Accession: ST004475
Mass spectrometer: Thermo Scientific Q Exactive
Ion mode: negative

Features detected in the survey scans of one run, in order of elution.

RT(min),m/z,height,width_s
5.72,187.061,3.4e4,3
5.72,158.082,3.0e4,5
5.73,251.071,2.3e5,10
5.73,186.104,1.6e5,9
5.73,85.029,1.3e5,11
5.73,116.935,1.2e5,7
5.73,123.057,1.0e5,9
5.73,172.958,7.1e4,5
5.73,215.838,6.4e4,4
5.73,220.996,5.5e4,11
5.73,96.970,5.5e4,6
5.73,217.108,3.3e4,3
5.74,114.936,2.9e5,7
5.74,134.866,2.9e5,2
5.74,94.981,2.6e5,7
5.74,171.958,2.4e5,4
5.74,180.923,2.4e5,3
5.74,136.863,2.2e5,2
5.74,155.874,2.0e5,2
5.74,148.907,1.7e5,2
5.74,116.929,1.5e5,5
5.74,219.002,1.4e5,5
5.74,173.956,1.1e5,4
5.74,159.066,8.0e4,8
5.74,72.009,6.4e4,5
5.74,278.929,5.0e4,9
5.74,165.041,4.7e4,5
5.74,213.015,4.4e4,6
5.74,154.947,4.0e4,6
5.74,181.135,3.8e4,6
5.74,242.176,3.1e4,6
5.75,104.021,2.3e5,4
5.75,158.939,2.3e5,5
5.75,74.024,1.9e5,7
5.75,119.976,1.6e5,5
5.75,145.051,1.5e5,7
5.75,165.038,9.5e4,4
5.75,120.035,6.6e4,9
5.75,96.960,6.3e4,7
5.75,195.051,6.2e4,4
5.75,82.030,5.4e4,7
5.75,164.042,4.3e4,3
5.75,102.056,3.9e4,8
5.75,159.939,3.3e4,2
5.76,156.912,1.4e5,4
5.76,333.156,8.8e4,2
5.76,100.004,4.6e4,10
5.76,114.020,4.4e4,9
5.76,245.103,3.8e4,6
5.77,459.327,1.9e5,4
5.77,418.974,1.8e5,2
5.77,265.075,1.6e5,2
5.77,363.203,1.2e5,2
5.77,278.986,8.7e4,2
5.77,120.017,7.5e4,3
5.77,297.153,7.1e4,7
5.78,381.009,3.0e5,3
5.78,140.910,2.5e5,2
5.78,264.016,9.7e4,3
5.78,813.015,2.5e5,4
5.78,545.015,2.3e5,3
5.78,895.017,1.9e5,2
5.78,155.033,1.7e5,5
5.78,113.993,1.6e5,3
5.78,627.018,9.4e4,3
5.79,142.073,2.5e5,4
5.79,197.043,1.5e5,10
5.80,82.003,3.3e5,3
5.80,469.350,2.7e5,4
5.80,728.021,1.7e5,6
5.80,805.027,8.4e4,4
5.81,932.025,3.2e5,12
5.81,305.855,2.0e5,5
5.81,551.441,1.7e5,3
5.82,632.527,2.5e5,4
5.82,633.538,1.7e5,3
5.82,604.516,9.2e4,9
5.82,887.031,8.9e4,4
5.82,446.982,6.8e4,8
5.83,897.499,3.2e5,14
5.83,619.020,3.1e5,6
5.83,140.987,2.0e5,10
5.83,973.528,8.3e4,5
5.84,932.527,2.8e5,4
5.84,141.058,1.5e5,7
5.84,714.429,1.0e5,6
5.84,125.993,6.3e4,11
5.85,727.520,3.2e5,11
5.85,973.028,3.1e5,4
5.85,140.983,3.0e5,4
5.85,124.002,2.7e5,17
5.85,633.548,2.2e5,6
5.85,740.003,2.1e5,5
5.85,701.023,1.9e5,4
5.85,608.990,9.7e4,4
5.85,715.654,9.6e4,7
5.85,526.988,9.0e4,7
5.86,280.978,3.3e5,9
5.86,810.025,1.8e5,4
5.86,157.012,1.7e5,4
5.86,364.979,9.5e4,8
5.86,85.595,7.5e4,10
5.86,933.029,6.7e4,6
5.87,209.999,2.3e5,9
5.87,444.985,2.2e5,7
5.87,691.187,1.9e5,10
5.88,362.982,3.4e5,7
5.88,851.026,1.5e5,3
5.89,636.043,3.0e5,10
5.89,800.049,7.8e4,7
5.90,365.031,2.6e5,7
5.90,468.698,2.4e5,4
5.90,591.025,2.3e5,13
5.90,657.999,1.7e5,4
5.90,577.549,1.5e5,8
5.90,550.611,1.3e5,4
5.90,388.275,8.9e4,8
5.90,305.100,5.8e4,7
5.91,140.985,2.4e5,6
5.91,686.518,2.2e5,8
5.91,198.975,2.1e5,4
5.91,718.047,1.8e5,3
5.91,141.055,1.3e5,6
5.92,809.523,3.3e5,10
5.92,82.003,2.3e5,6
5.92,904.008,2.1e5,7
5.92,822.006,1.9e5,6
5.92,306.199,1.8e5,7
5.92,604.014,2.7e5,5
5.92,447.035,2.1e5,6
5.92,157.012,1.4e5,3
5.93,645.517,2.2e5,5
5.93,891.526,1.9e5,4
5.93,627.018,1.6e5,5
5.93,728.021,7.5e4,7
5.93,633.538,5.0e4,4
5.94,82.003,2.4e5,7
5.96,545.015,2.1e5,7
5.96,986.010,1.9e5,9
5.96,141.178,1.6e5,11
5.96,635.015,1.2e5,4
5.97,973.027,2.5e5,6
5.97,140.987,1.9e5,7
5.97,739.500,1.5e5,4
5.97,616.496,1.2e5,3
5.97,141.195,1.1e5,7
5.97,224.131,4.7e4,7
5.98,697.998,2.6e5,9
5.98,141.046,2.5e5,4
5.98,82.003,2.3e5,4
5.98,692.072,1.8e5,3
5.98,141.047,1.6e5,15
5.98,199.009,1.3e5,3
5.98,141.051,1.2e5,8
5.98,140.944,8.1e4,4
5.98,113.993,5.1e4,7
5.99,463.012,2.8e5,13
5.99,130.060,1.6e5,6
6.00,201.057,2.6e5,15
6.00,283.061,1.5e5,4
6.00,551.443,1.1e5,6
6.00,411.991,1.1e5,9
6.00,404.003,5.1e4,8
6.01,469.352,2.4e5,7
6.01,780.001,1.6e5,4
6.01,180.957,9.9e4,5
6.01,122.022,9.7e4,6
6.01,316.979,3.0e4,8
6.02,137.991,1.7e5,10
6.02,615.994,1.7e5,10
6.02,143.071,1.5e5,13
6.02,533.991,1.3e5,3
6.02,447.067,1.2e5,9
6.02,926.966,1.1e5,6
6.02,657.497,1.1e5,5
6.02,903.504,3.5e4,6
6.03,328.984,2.4e5,19
6.03,553.011,2.3e5,5
6.03,468.706,1.7e5,6
6.03,862.003,1.5e5,3
6.03,821.501,1.0e5,5
6.03,750.979,9.7e4,6
6.03,550.621,8.4e4,3
6.04,519.347,9.9e4,11
6.04,844.963,8.2e4,7
6.04,118.010,4.6e4,10
6.05,627.975,1.4e5,3
6.05,120.017,9.9e4,10
6.05,698.500,9.9e4,10
6.06,469.358,8.9e4,4
6.06,914.984,4.0e4,3
6.07,164.072,9.8e4,3
6.07,180.038,9.0e4,7
6.07,285.026,8.9e4,9
6.07,832.981,8.4e4,3
6.07,359.208,7.2e4,8
6.07,183.066,7.0e4,5
6.07,139.039,5.5e4,5
6.07,199.964,3.0e4,5
6.07,472.003,1.9e5,6
6.07,668.977,8.7e4,7
6.07,171.027,8.2e4,12
6.07,554.006,6.9e4,8
6.07,762.959,6.7e4,6
6.08,307.998,2.8e5,8
6.08,246.981,1.5e5,46
6.08,709.978,7.5e4,5
6.08,157.012,7.3e4,6
6.09,417.322,3.0e5,69
6.09,484.040,2.5e5,6
6.09,130.061,1.9e5,7
6.09,238.031,1.9e5,6
6.09,566.043,1.2e5,5
6.09,648.046,1.0e5,2
6.09,140.009,8.0e4,2
6.09,345.192,7.6e4,5
6.09,145.087,7.1e4,35
6.09,94.972,6.4e4,6
6.09,139.077,6.1e4,8
6.09,619.019,6.1e4,2
6.09,730.049,6.0e4,5
6.09,696.989,5.9e4,7
6.09,287.150,5.8e4,3
6.09,586.974,5.6e4,7
6.09,374.013,3.3e4,3
6.09,520.350,3.3e4,6
6.10,225.994,3.4e5,12
6.10,459.327,2.6e5,11
6.10,163.024,7.8e4,10
6.10,319.176,7.6e4,6
6.10,403.234,6.8e4,7
6.10,614.985,6.7e4,7
6.10,121.066,5.2e4,4
6.10,491.286,5.1e4,7
6.11,320.034,3.4e5,7
6.11,377.218,9.7e4,8
6.11,433.244,9.4e4,5
6.11,346.260,9.1e4,9
6.11,357.192,8.8e4,6
6.11,283.060,7.1e4,3
6.11,451.255,5.7e4,7
6.11,217.108,5.4e4,3
6.11,329.161,4.8e4,5
6.11,261.134,4.6e4,7
6.12,259.091,2.3e5,3
6.12,265.075,2.2e5,10
6.12,140.998,1.9e5,5
6.12,305.160,1.5e5,6
6.12,375.202,1.3e5,5
6.12,477.270,1.2e5,5
6.12,361.187,1.2e5,8
6.12,168.066,1.0e5,7
6.12,352.213,1.0e5,5
6.12,299.150,9.7e4,5
6.12,165.028,9.6e4,6
6.12,493.265,9.6e4,5
6.12,393.213,9.3e4,3
6.12,95.050,9.3e4,5
6.12,373.187,8.3e4,3
6.12,273.134,8.1e4,6
6.12,453.234,7.8e4,5
6.12,417.213,7.4e4,8
6.12,321.192,7.2e4,4
6.12,239.060,7.0e4,23
6.12,194.988,6.0e4,6
6.12,459.260,5.8e4,5
6.12,415.234,5.7e4,5
6.12,315.145,5.3e4,3
6.12,211.059,5.1e4,5
6.12,479.249,4.5e4,5
6.12,200.145,4.3e4,2
6.12,140.943,3.8e4,5
6.12,227.054,3.5e4,4
6.13,379.197,2.1e5,7
6.13,363.203,1.9e5,6
6.13,99.045,1.8e5,7
6.13,437.239,1.8e5,5
6.13,97.066,1.8e5,9
6.13,333.155,1.7e5,7
6.13,317.160,1.4e5,7
6.13,215.065,1.3e5,2
6.13,246.042,1.3e5,5
6.13,391.197,1.2e5,5
6.13,419.229,1.1e5,3
6.13,335.171,1.1e5,5
6.13,495.281,1.1e5,6
6.13,297.153,1.0e5,8
6.13,277.129,1.0e5,6
6.13,241.108,9.6e4,5
6.13,111.045,8.7e4,10
6.13,331.176,7.2e4,5
6.13,391.071,6.8e4,3
6.13,431.228,6.5e4,5
6.13,395.192,6.5e4,4
6.13,197.049,6.2e4,7
6.13,511.275,6.1e4,5
6.13,435.223,6.0e4,8
6.13,507.280,5.3e4,5
6.13,333.192,5.3e4,3
6.13,190.036,5.1e4,5
6.13,535.312,5.1e4,4
6.13,337.187,4.9e4,3
6.13,109.030,4.3e4,6
6.13,215.115,4.3e4,10
6.13,377.182,4.2e4,4
6.13,359.171,4.2e4,4
6.13,182.955,3.8e4,7
6.13,137.028,3.6e4,6
6.14,311.169,2.4e5,7
6.14,164.039,2.2e5,12
6.14,325.184,1.5e5,13
6.14,421.244,1.5e5,6
6.14,244.130,1.2e5,2
6.14,321.155,1.0e5,6
6.14,137.061,9.5e4,5
6.14,202.029,8.3e4,25
6.14,405.213,7.7e4,5
6.14,449.239,7.6e4,5
6.14,479.286,7.2e4,4
6.14,289.129,6.9e4,4
6.14,151.076,6.7e4,5
6.14,461.275,6.7e4,2
6.14,275.150,6.4e4,6
6.14,87.020,6.4e4,22
6.14,532.982,6.3e4,6
6.14,335.090,6.3e4,5
6.14,140.857,6.0e4,7
6.14,97.029,5.9e4,7
6.14,387.202,5.8e4,4
6.14,195.103,5.6e4,7
6.14,249.016,5.5e4,5
6.14,291.145,5.3e4,5
6.14,463.255,5.3e4,5
6.14,110.025,5.2e4,29
6.14,389.218,4.9e4,9
6.14,125.097,4.7e4,8
6.14,300.009,4.6e4,13
6.14,519.317,4.5e4,5
6.14,303.181,4.0e4,6
6.14,173.118,3.9e4,4
6.14,139.040,3.8e4,5
6.14,461.239,3.5e4,5
6.15,159.002,3.1e5,6
6.15,279.092,2.9e5,10
6.15,224.165,1.0e5,8
6.15,193.065,9.8e4,15
6.15,301.166,7.5e4,6
6.15,347.171,7.3e4,5
6.15,129.976,6.7e4,3
6.15,196.011,4.9e4,6
6.15,389.182,4.7e4,5
6.15,598.954,4.5e4,5
6.15,553.322,4.5e4,6
6.15,403.264,4.4e4,9
6.15,110.036,4.4e4,18
6.15,163.062,4.0e4,5
6.15,153.056,4.0e4,3
6.15,283.155,3.5e4,6
6.15,165.067,3.4e4,9
6.15,139.051,3.3e4,18
6.16,156.912,1.3e5,22
6.16,141.125,4.6e4,10
6.16,263.097,4.3e4,4
6.16,426.198,4.1e4,2
6.16,163.040,4.0e4,31
6.16,185.155,3.1e4,13
6.16,259.155,3.1e4,4
6.16,235.181,3.0e4,4
6.17,127.897,3.2e5,3
6.17,141.065,3.8e4,4
6.17,212.093,3.7e4,17
6.17,105.038,3.7e4,17
6.17,124.040,3.2e4,40
6.17,191.108,3.2e4,10
6.18,105.955,2.3e5,10
6.18,223.128,9.2e4,4
6.18,162.940,8.2e4,4
6.18,142.075,8.1e4,6
6.18,215.051,7.8e4,11
6.18,450.980,6.5e4,8
6.18,168.002,6.3e4,6
6.18,112.923,3.9e4,16
6.18,204.968,3.8e4,19
6.19,130.061,1.8e5,66
6.19,164.042,9.6e4,21
6.19,235.974,7.0e4,25
6.19,156.067,3.7e4,44
6.20,230.039,2.8e5,9
6.20,195.077,4.1e4,10
6.20,119.947,4.0e4,6
6.20,516.951,3.6e4,4
6.21,165.038,1.9e5,19
6.21,148.906,1.2e5,4
6.21,101.981,8.3e4,9
6.22,119.976,1.1e5,15
6.22,148.970,1.1e5,6
6.22,176.984,3.9e4,22
6.23,158.939,2.7e5,19
6.23,368.977,6.8e4,15
6.23,117.929,5.4e4,17
